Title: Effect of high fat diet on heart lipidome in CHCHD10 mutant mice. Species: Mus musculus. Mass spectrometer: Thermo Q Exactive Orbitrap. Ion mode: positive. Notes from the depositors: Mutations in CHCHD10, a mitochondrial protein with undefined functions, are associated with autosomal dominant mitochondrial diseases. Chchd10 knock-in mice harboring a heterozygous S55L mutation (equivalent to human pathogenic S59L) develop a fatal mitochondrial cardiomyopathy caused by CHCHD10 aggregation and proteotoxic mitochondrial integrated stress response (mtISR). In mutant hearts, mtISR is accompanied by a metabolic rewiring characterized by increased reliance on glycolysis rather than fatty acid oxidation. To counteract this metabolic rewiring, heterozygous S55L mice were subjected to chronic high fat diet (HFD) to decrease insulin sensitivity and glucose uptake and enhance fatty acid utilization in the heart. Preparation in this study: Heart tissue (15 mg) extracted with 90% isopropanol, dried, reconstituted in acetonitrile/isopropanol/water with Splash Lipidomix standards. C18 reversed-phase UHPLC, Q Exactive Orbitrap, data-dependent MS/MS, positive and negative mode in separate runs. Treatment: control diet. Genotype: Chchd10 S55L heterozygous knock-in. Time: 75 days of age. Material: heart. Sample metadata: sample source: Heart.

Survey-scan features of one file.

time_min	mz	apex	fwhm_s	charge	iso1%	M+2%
1.99	301.0546	5.3e5	7	-	-	-
1.99	326.9476	5.3e5	5	-	-	-
1.99	576.9765	5.2e5	5	-	-	-
1.99	598.9583	4.9e5	5	-	-	-
1.99	404.0869	4.8e5	6	-	-	-
1.99	512.0239	4.2e5	7	-	-	-
1.99	453.9593	4.0e5	5	-	-	-
1.99	376.0501	4.0e5	6	-	-	-
1.99	407.2380	3.9e5	8	-	-	-
1.99	493.0427	3.9e5	6	-	-	-
1.99	686.0178	3.7e5	5	-	-	-
1.99	692.0715	3.5e5	3	-	-	-
1.99	386.9419	3.5e5	6	-	-	-
1.99	288.9918	3.4e5	6	-	-	-
1.99	660.8931	3.4e5	5	-	-	-
1.99	605.0135	3.4e5	6	-	-	-
1.99	545.0283	3.4e5	5	-	-	-
1.99	250.1587	3.3e5	7	-	-	-
1.99	420.0609	3.3e5	6	-	-	-
1.99	306.1879	3.3e5	19	-	-	-
1.99	306.0803	3.2e5	6	-	-	-
1.99	388.0125	3.2e5	10	-	-	-
1.99	811.0299	3.1e5	5	-	-	-
1.99	332.0281	3.0e5	3	-	-	-
1.99	589.0390	2.9e5	6	-	-	-
1.99	426.0690	2.9e5	6	-	-	-
1.99	652.8877	2.8e5	6	-	-	-
1.99	614.9321	2.8e5	3	-	-	-
1.99	626.9951	2.8e5	5	-	-	-
1.99	416.0027	2.8e5	6	-	-	-
1.99	761.9279	2.7e5	5	-	-	-
1.99	507.1197	2.4e5	5	-	-	-
1.99	730.0280	2.4e5	3	-	-	-
1.99	313.0511	2.4e5	7	-	-	-
1.99	266.0740	2.3e5	9	-	-	-
1.99	523.1035	2.2e5	6	-	-	-
2.00	269.0874	3.2e6	8	1	11	-
2.00	539.0210	1.9e6	6	-	-	-
2.00	251.0360	1.3e6	7	-	-	-
2.00	422.1385	9.3e5	8	1	14	-
2.00	401.1134	5.6e5	12	-	-	-
2.00	525.2845	4.5e5	7	-	-	-
2.00	673.3395	4.0e5	6	-	-	-
2.00	474.0680	3.9e5	8	-	-	-
2.00	264.1425	3.5e5	8	-	-	-
2.00	315.1421	3.5e5	8	-	-	-
2.00	346.2329	3.4e5	7	-	-	-
2.00	295.0466	3.3e5	6	-	-	-
2.00	332.0957	3.2e5	8	-	-	-
2.00	848.9869	3.2e5	8	-	-	-
2.00	390.2589	3.0e5	12	-	-	-
2.00	545.0756	3.0e5	8	-	-	-
2.00	470.0136	2.8e5	7	-	-	-
2.00	701.9909	2.7e5	5	-	-	-
2.00	723.9721	2.6e5	6	-	-	-
2.00	438.0656	2.6e5	6	-	-	-
2.02	400.1568	2.0e6	8	1	17	-
2.02	276.1799	1.9e6	9	-	-	-
2.02	541.2611	9.4e5	7	-	-	-
2.02	585.2874	7.7e5	7	1	25	-
2.02	438.1125	6.3e5	8	-	-	-
2.02	284.0983	5.2e5	8	-	-	-
2.02	629.3133	5.1e5	6	-	-	-
2.02	608.3840	4.6e5	8	1	32	-
2.02	537.1671	2.4e5	7	-	-	-
2.04	453.2087	1.7e6	8	-	-	-
2.04	476.3057	1.6e6	8	1	24	-
2.04	497.2349	1.3e6	8	1	25	-
2.04	520.3319	1.2e6	8	1	23	-
2.04	575.1237	1.1e6	10	1	24	12
2.04	564.3579	6.9e5	8	-	-	-
2.04	652.4097	2.9e5	7	-	-	-
2.04	310.1753	2.6e5	15	-	-	-
2.04	290.1954	2.2e5	7	-	-	-
2.06	365.1565	2.0e6	8	1	22	7
2.06	409.1826	1.9e6	7	-	-	-
2.06	388.2532	1.8e6	8	1	18	-
2.06	432.2801	1.6e6	8	1	23	-
2.06	443.0815	3.9e5	8	-	-	-
2.06	415.2530	2.5e5	7	-	-	-
2.08	344.2272	1.6e6	7	1	12	-
2.08	260.1851	1.3e6	7	1	14	-
2.08	321.1303	1.3e6	7	1	15	5
2.08	300.2010	8.6e5	7	1	17	50
2.08	277.1042	7.9e5	8	1	14	5
2.08	283.1745	5.1e5	7	-	-	-
2.08	371.2269	4.3e5	7	-	-	-
2.08	327.2007	3.3e5	7	-	-	-
2.12	304.2112	2.6e6	9	1	20	3
2.12	298.0963	8.8e5	8	1	13	4
2.12	361.1386	6.5e5	9	1	22	-
2.16	317.1887	3.4e5	7	1	23	-
2.16	562.2895	3.0e5	8	-	-	-
2.16	317.0925	3.0e5	8	-	-	-
2.18	646.3996	2.2e5	7	1	30	-
2.20	286.2007	3.5e5	11	1	13	-
2.20	602.3737	3.1e5	8	1	31	-
2.22	558.3477	3.4e5	8	1	27	-
2.22	330.2268	2.9e5	8	1	26	-
2.24	331.2043	3.0e6	8	1	16	4
2.24	369.1602	7.8e5	8	1	22	11
2.24	310.2006	7.8e5	8	1	17	-
2.24	533.3249	5.3e5	8	1	35	-
2.24	480.2771	3.4e5	9	1	34	-
2.24	514.3215	3.3e5	7	1	23	-
2.24	462.2657	3.2e5	8	1	28	-
2.24	498.2878	2.9e5	8	1	28	-
2.24	470.2954	2.9e5	6	1	18	-
2.26	399.1439	8.2e5	54	-	-	-
2.28	288.2163	6.5e5	7	1	19	-
2.30	615.4029	3.1e5	8	1	33	-
2.32	586.3790	2.3e5	7	1	21	-
2.34	332.2426	2.1e6	10	1	18	2
2.34	542.3529	2.3e5	7	1	37	-
2.36	315.1335	2.7e5	26	1	26	-
2.54	358.2585	1.1e6	10	1	20	2
2.58	282.1462	1.5e6	8	1	14	6
2.58	266.1723	4.0e5	8	1	19	-
2.62	287.2147	7.8e5	10	1	19	4
2.68	316.2479	6.1e5	10	1	19	-
2.78	360.2739	3.6e6	11	1	21	3
2.78	384.2739	1.5e6	10	1	24	3
2.92	266.1513	1.5e6	11	1	14	7
2.92	342.2636	3.5e5	10	1	20	-
3.07	453.3684	6.5e5	11	1	28	5
3.07	509.3352	3.4e5	11	1	33	8
3.19	386.2892	5.0e6	11	1	22	3
3.21	583.2540	1.4e6	10	1	38	-
3.25	368.2787	1.1e6	10	1	13	-
3.25	513.2385	2.6e5	6	-	-	-
3.27	505.4101	3.9e5	7	-	-	-
3.27	435.3320	3.3e5	10	-	-	-
3.27	398.2405	2.7e5	8	-	-	-
3.29	449.3475	4.0e6	10	1	33	4
3.29	421.3161	3.6e6	8	1	25	-
3.29	327.0072	1.3e6	8	-	-	-
3.29	414.2142	5.9e5	10	-	-	-
3.29	491.3944	4.7e5	5	-	-	-
3.29	395.2722	3.9e5	6	-	-	-
3.29	751.5103	3.9e5	5	-	-	-
3.29	331.0013	3.4e5	11	-	-	-
3.29	419.3004	3.0e5	8	-	-	-
3.31	329.0042	1.1e6	8	-	-	-
3.31	768.5360	1.0e6	8	1	49	-
3.31	610.1840	2.5e5	6	-	-	-
3.33	394.2684	8.5e5	10	-	-	-
3.37	412.3046	2.2e6	10	1	27	-
3.37	285.2892	4.9e5	8	-	-	-
3.45	344.2788	2.3e6	9	1	24	2
3.51	605.2359	2.8e5	11	1	43	-
3.53	583.2541	3.2e6	10	1	36	7
3.55	343.2949	4.7e5	9	1	22	-
3.61	302.2142	2.2e5	9	1	15	7
3.63	388.3050	3.3e6	13	1	24	3
3.70	288.2527	1.5e6	10	1	20	2
3.74	613.4386	3.6e5	10	1	35	8
3.76	387.1924	1.8e6	9	1	21	3
3.76	425.1481	7.4e5	7	1	21	5
3.76	432.2501	4.2e5	9	1	23	-
3.76	409.1742	2.9e5	7	1	22	-
3.76	488.3128	2.2e5	9	1	27	-
3.90	370.2947	4.8e6	9	1	23	3
3.94	304.2994	2.8e5	9	1	23	-
3.98	430.2735	1.9e6	10	1	34	6
4.09	414.3208	3.9e6	12	1	25	3
4.13	392.2538	1.2e6	9	1	24	3
4.13	493.3743	9.2e5	9	1	30	4
4.13	479.3588	2.3e5	9	1	26	-
4.15	396.3103	1.2e6	9	1	25	4
4.27	583.2545	1.4e6	9	1	36	7
4.29	570.2822	9.8e5	10	1	32	7
4.31	478.3211	1.4e6	10	1	36	8
4.35	541.2702	3.0e5	11	1	30	5
4.39	542.3234	7.2e5	10	1	30	6
4.43	361.2730	1.9e6	8	1	27	3
4.43	440.3363	1.8e6	12	1	27	3
4.43	621.3024	1.5e6	8	1	34	8
4.43	643.2844	7.1e5	8	1	30	6
4.43	603.2919	5.5e5	8	1	35	7
4.43	638.3289	3.4e5	8	1	32	6
4.45	280.2629	1.1e6	10	1	20	2
4.47	437.3731	1.5e6	9	1	28	5
4.47	298.2735	7.4e5	10	1	22	3
4.47	459.3549	3.5e5	10	1	30	-
4.56	337.2731	3.2e5	10	1	22	-
4.58	313.3209	2.2e5	9	1	22	-
4.68	468.3079	3.1e5	9	1	27	-
4.70	518.3236	6.8e5	15	1	30	9
4.76	288.2528	3.0e6	7	1	19	1
4.76	310.2348	1.2e6	7	1	17	2
4.76	396.3102	3.4e5	16	1	27	4
4.78	567.2859	6.1e5	11	-	-	-
4.89	371.3258	2.9e5	10	1	20	-
4.95	337.2728	7.0e5	8	1	23	-
4.97	472.3411	2.4e5	8	1	31	-
4.97	509.2867	2.4e5	8	1	27	-
4.99	494.3230	3.9e6	8	1	27	5
4.99	468.3074	1.7e6	8	1	27	4
5.01	590.3203	1.7e6	8	1	39	7
5.01	606.2939	4.7e5	7	1	42	12
